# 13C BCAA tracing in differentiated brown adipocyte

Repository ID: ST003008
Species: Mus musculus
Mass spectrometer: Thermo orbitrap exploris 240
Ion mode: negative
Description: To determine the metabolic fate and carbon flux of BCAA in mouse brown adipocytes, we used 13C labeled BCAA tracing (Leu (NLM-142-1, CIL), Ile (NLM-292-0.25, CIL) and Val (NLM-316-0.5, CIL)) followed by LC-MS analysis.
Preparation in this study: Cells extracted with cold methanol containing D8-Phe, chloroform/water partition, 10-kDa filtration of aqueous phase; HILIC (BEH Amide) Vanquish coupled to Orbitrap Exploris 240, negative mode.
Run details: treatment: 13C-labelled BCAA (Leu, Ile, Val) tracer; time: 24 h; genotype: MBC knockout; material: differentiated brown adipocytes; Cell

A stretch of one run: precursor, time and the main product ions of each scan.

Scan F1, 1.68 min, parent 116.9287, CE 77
**large, >30%** 116.9287
**medium, 10-30%** 99.9259

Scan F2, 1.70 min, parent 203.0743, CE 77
**large, >30%** 48.8485 / 54.4124 / 67.5336 / 72.5111 / 81.6194 / 84.1090 / 88.6056 / 94.6810 / 108.6110 / 128.6112 / 134.2374 / 150.8169 / 156.4311

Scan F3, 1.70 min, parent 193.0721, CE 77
**large, >30%** 148.9560

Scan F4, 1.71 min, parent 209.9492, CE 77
**large, >30%** 61.9884
**medium, 10-30%** 209.9491

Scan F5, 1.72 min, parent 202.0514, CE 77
**large, >30%** 52.8092 / 55.8274 / 57.5943 / 72.5309 / 73.8722 / 118.9931

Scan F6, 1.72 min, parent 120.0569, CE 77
**large, >30%** 120.0570
**medium, 10-30%** 61.9884 / 91.0587
**small, <10%** 66.9898 / 79.9575 / 82.8741

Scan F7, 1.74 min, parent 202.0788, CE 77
**large, >30%** 59.0139 / 121.0296
**medium, 10-30%** 55.8973 / 117.9290

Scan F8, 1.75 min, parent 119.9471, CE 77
**large, >30%** 61.9884 / 79.9574 / 91.0586
**medium, 10-30%** 119.9471
**small, <10%** 111.8736

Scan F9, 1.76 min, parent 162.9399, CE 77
**large, >30%** 61.9884 / 136.0075
**medium, 10-30%** 79.9574 / 80.9652 / 118.9927

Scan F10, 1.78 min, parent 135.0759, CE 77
**large, >30%** 109.9421 / 135.0760
**medium, 10-30%** 61.9884 / 79.9575 / 80.9652 / 99.9258
**small, <10%** 66.0098 / 107.0503

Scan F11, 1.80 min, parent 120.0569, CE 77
**large, >30%** 61.9883 / 120.0569
**medium, 10-30%** 79.9574 / 91.0585

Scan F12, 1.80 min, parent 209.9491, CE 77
**large, >30%** 61.9883
**medium, 10-30%** 209.9491

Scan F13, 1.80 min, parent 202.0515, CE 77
**large, >30%** 64.8445 / 77.8414 / 93.1461 / 112.9938 / 116.9287 / 120.0571 / 137.7032 / 158.4131

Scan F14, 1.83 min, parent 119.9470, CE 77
**large, >30%** 61.9883
**medium, 10-30%** 79.9574 / 91.0586
**small, <10%** 119.9472

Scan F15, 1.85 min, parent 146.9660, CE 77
**large, >30%** 61.9884

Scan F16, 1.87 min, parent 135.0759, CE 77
**large, >30%** 109.9421 / 135.0759
**medium, 10-30%** 61.9883 / 80.9652 / 99.9258
**small, <10%** 66.0097 / 79.9574 / 107.0501

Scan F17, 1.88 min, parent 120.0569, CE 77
**large, >30%** 61.9884 / 120.0569
**medium, 10-30%** 79.9574
**small, <10%** 91.0586

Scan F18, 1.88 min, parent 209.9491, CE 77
**large, >30%** 61.9883
**medium, 10-30%** 209.9490

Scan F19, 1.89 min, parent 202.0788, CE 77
**large, >30%** 59.0139 / 121.0295
**medium, 10-30%** 61.9884 / 117.9288 / 121.0884
**small, <10%** 100.9263 / 189.1830

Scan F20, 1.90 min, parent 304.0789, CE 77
**large, >30%** 61.9883

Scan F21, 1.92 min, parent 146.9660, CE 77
**large, >30%** 61.9884

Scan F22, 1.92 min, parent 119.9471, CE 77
**large, >30%** 61.9884
**medium, 10-30%** 79.9574
**small, <10%** 91.0586 / 119.9471

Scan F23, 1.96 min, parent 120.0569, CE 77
**large, >30%** 61.9884 / 79.9574 / 120.0569
**medium, 10-30%** 91.0586

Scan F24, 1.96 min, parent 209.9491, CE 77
**large, >30%** 61.9883
**medium, 10-30%** 209.9490
**small, <10%** 154.9473

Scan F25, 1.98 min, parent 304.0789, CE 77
**large, >30%** 61.9884

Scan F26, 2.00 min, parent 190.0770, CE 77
**large, >30%** 117.0365
**small, <10%** 71.0139 / 101.0416 / 146.9588

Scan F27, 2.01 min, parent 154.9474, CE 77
**large, >30%** 154.9475
**medium, 10-30%** 59.0139 / 76.9701 / 111.0008
**small, <10%** 94.9807

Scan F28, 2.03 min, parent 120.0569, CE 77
**large, >30%** 79.9574 / 120.0570
**medium, 10-30%** 61.9884 / 91.0585
**small, <10%** 92.0506

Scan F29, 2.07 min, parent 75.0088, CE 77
**large, >30%** 75.0088
**small, <10%** 72.9932

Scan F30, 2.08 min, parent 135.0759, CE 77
**large, >30%** 109.9421 / 135.0759
**medium, 10-30%** 62.9719
**small, <10%** 65.0144 / 66.0097

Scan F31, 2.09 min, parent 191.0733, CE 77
**large, >30%** 117.0366 / 191.0732
**small, <10%** 71.0138 / 101.0416

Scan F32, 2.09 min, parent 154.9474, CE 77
**large, >30%** 59.0139 / 154.9475
**medium, 10-30%** 76.9701 / 111.0008
**small, <10%** 94.9806

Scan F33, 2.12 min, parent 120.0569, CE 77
**large, >30%** 79.9574 / 120.0570
**medium, 10-30%** 61.9884 / 91.0585
**small, <10%** 89.9655 / 93.0347 / 108.0216

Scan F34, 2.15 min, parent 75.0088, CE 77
**large, >30%** 75.0088
**small, <10%** 72.9932

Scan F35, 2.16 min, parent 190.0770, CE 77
**large, >30%** 117.0366
**small, <10%** 71.0139 / 101.0416

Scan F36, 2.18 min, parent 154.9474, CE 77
**large, >30%** 154.9475
**medium, 10-30%** 59.0139 / 76.9701
**small, <10%** 85.0044 / 94.9808 / 111.0008

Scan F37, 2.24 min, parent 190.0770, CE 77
**large, >30%** 117.0366
**medium, 10-30%** 79.9574
**small, <10%** 71.0139 / 101.0416 / 146.9588

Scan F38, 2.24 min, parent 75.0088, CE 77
**large, >30%** 75.0088
**small, <10%** 72.9931

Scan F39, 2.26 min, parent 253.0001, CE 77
**large, >30%** 96.9601 / 170.9969
**medium, 10-30%** 79.9574
**small, <10%** 57.9757 / 59.0139 / 132.9963

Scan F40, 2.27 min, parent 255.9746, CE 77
**large, >30%** 96.9602 / 170.9969
**small, <10%** 79.9574 / 155.9470

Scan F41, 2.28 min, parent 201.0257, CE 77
**large, >30%** 121.0296
**small, <10%** 59.0140

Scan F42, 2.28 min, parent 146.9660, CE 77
**large, >30%** 61.9884

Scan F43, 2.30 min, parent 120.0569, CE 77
**large, >30%** 61.9884 / 79.9574 / 120.0571
**medium, 10-30%** 93.0346
**small, <10%** 40.0193 / 108.0218

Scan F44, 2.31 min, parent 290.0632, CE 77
**large, >30%** 61.9884

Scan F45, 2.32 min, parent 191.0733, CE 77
**large, >30%** 79.9574 / 117.0366 / 191.0732
**medium, 10-30%** 97.0408
**small, <10%** 101.0417 / 124.0075 / 146.9591

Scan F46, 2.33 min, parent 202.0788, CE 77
**large, >30%** 121.0296
**small, <10%** 59.0139

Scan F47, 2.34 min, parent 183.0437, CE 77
**large, >30%** 79.9574 / 183.0436
**medium, 10-30%** 106.9809
**small, <10%** 68.9957 / 80.9652 / 112.9857 / 117.0662 / 119.0818 / 124.0073

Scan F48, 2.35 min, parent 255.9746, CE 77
**large, >30%** 170.9969
**medium, 10-30%** 79.9574 / 96.9601
**small, <10%** 155.9469

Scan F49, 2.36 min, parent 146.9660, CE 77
**large, >30%** 61.9884

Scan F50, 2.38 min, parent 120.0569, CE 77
**large, >30%** 61.9884 / 79.9574
**medium, 10-30%** 93.0346 / 120.0571
**small, <10%** 108.0218

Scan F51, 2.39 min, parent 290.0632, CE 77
**large, >30%** 61.9883

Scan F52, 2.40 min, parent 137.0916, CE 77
**large, >30%** 79.9574 / 80.9652 / 90.0826 / 137.0915
**medium, 10-30%** 93.9730
**small, <10%** 111.9375 / 119.9761 / 120.9840 / 125.9629

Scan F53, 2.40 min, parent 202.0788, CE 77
**large, >30%** 121.0296
**small, <10%** 59.0139

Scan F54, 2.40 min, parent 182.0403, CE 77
**large, >30%** 79.9574 / 182.0403
**medium, 10-30%** 106.9809
**small, <10%** 80.9652 / 118.0786 / 124.0076

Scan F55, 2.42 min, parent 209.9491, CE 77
**large, >30%** 61.9884
**medium, 10-30%** 209.9491

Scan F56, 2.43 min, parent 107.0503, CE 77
**large, >30%** 107.0503
**small, <10%** 76.0396

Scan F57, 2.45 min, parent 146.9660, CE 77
**large, >30%** 61.9884

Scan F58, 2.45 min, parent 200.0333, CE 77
**large, >30%** 121.0296
**small, <10%** 59.0139

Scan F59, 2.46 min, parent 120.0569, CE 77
**large, >30%** 61.9884 / 79.9574
**medium, 10-30%** 120.0570
**small, <10%** 93.0346 / 108.0215

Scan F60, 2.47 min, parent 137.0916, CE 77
**large, >30%** 79.9574 / 90.0827 / 137.0916
**medium, 10-30%** 80.9652
**small, <10%** 93.9730 / 111.9375 / 120.9839 / 125.9629

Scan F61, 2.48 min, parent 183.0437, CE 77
**large, >30%** 79.9574 / 183.0436
**medium, 10-30%** 106.9809
**small, <10%** 80.9652 / 119.0818 / 124.0075

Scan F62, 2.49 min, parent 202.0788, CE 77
**large, >30%** 121.0295
**small, <10%** 59.0139

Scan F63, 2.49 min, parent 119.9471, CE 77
**large, >30%** 61.9884 / 79.9574
**small, <10%** 45.9934 / 119.9472

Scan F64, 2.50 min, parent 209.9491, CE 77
**large, >30%** 61.9884
**medium, 10-30%** 209.9492

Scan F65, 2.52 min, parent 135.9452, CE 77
**large, >30%** 90.0827 / 109.9421 / 135.9452
**medium, 10-30%** 61.9883 / 89.0793
**small, <10%** 66.0098 / 108.0456

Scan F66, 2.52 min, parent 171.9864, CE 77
**large, >30%** 61.9883
**medium, 10-30%** 87.0088
**small, <10%** 101.9810 / 154.9476

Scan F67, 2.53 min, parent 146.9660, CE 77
**large, >30%** 61.9884

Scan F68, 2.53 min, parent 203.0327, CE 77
**large, >30%** 121.0296
**medium, 10-30%** 59.0138

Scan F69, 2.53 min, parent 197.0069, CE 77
**large, >30%** 87.0088
**small, <10%** 127.0014

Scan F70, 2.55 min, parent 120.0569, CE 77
**large, >30%** 61.9884 / 79.9574
**medium, 10-30%** 120.0570

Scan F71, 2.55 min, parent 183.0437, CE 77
**large, >30%** 79.9574 / 183.0437
**medium, 10-30%** 106.9809
**small, <10%** 80.9652 / 119.0819 / 124.0075

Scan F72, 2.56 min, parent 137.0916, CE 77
**large, >30%** 79.9574 / 90.0827 / 137.0916
**medium, 10-30%** 80.9652
**small, <10%** 73.0481 / 93.9730

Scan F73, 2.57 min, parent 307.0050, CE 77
**large, >30%** 87.0088
**medium, 10-30%** 197.0068
**small, <10%** 61.9884 / 127.0014 / 137.9868

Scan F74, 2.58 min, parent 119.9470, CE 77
**large, >30%** 61.9884 / 79.9574
**small, <10%** 45.9934 / 119.9471

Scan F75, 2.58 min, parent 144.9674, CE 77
**large, >30%** 87.0088
**medium, 10-30%** 74.9620
**small, <10%** 59.0139 / 99.0815

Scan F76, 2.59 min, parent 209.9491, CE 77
**large, >30%** 61.9884
**medium, 10-30%** 209.9492

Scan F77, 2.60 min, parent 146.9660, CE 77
**large, >30%** 61.9884

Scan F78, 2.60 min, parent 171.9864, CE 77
**large, >30%** 61.9884
**medium, 10-30%** 87.0088
**small, <10%** 101.9809

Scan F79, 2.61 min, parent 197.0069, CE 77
**large, >30%** 87.0088
**small, <10%** 127.0014

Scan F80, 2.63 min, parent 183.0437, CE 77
**large, >30%** 79.9574 / 183.0437
**medium, 10-30%** 106.9809
**small, <10%** 80.9652 / 119.0819 / 124.0075

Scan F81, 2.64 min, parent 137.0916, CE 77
**large, >30%** 79.9574 / 90.0827 / 137.0916
**medium, 10-30%** 80.9652
**small, <10%** 73.0481 / 93.9731

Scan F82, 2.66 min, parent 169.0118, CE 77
**large, >30%** 87.0088

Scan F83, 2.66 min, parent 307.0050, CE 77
**large, >30%** 87.0088
**medium, 10-30%** 197.0068
**small, <10%** 127.0014

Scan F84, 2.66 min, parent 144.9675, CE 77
**large, >30%** 87.0088
**medium, 10-30%** 74.9620

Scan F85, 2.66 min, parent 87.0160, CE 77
**large, >30%** 43.0190 / 59.0139
**medium, 10-30%** 41.0033 / 59.9854

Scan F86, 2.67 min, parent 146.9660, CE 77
**large, >30%** 61.9884

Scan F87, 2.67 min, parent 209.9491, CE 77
**large, >30%** 61.9884
**medium, 10-30%** 209.9492

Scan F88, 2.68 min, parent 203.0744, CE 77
**large, >30%** 63.8880 / 75.9001 / 78.0143 / 81.9583 / 85.9843 / 97.0790 / 121.0298

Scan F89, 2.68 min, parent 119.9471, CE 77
**large, >30%** 61.9884
**medium, 10-30%** 79.9574
**small, <10%** 119.9472

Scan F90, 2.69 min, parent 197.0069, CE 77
**large, >30%** 87.0088
**small, <10%** 127.0014

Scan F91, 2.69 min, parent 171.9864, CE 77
**large, >30%** 61.9884
**medium, 10-30%** 87.0088
**small, <10%** 101.9809
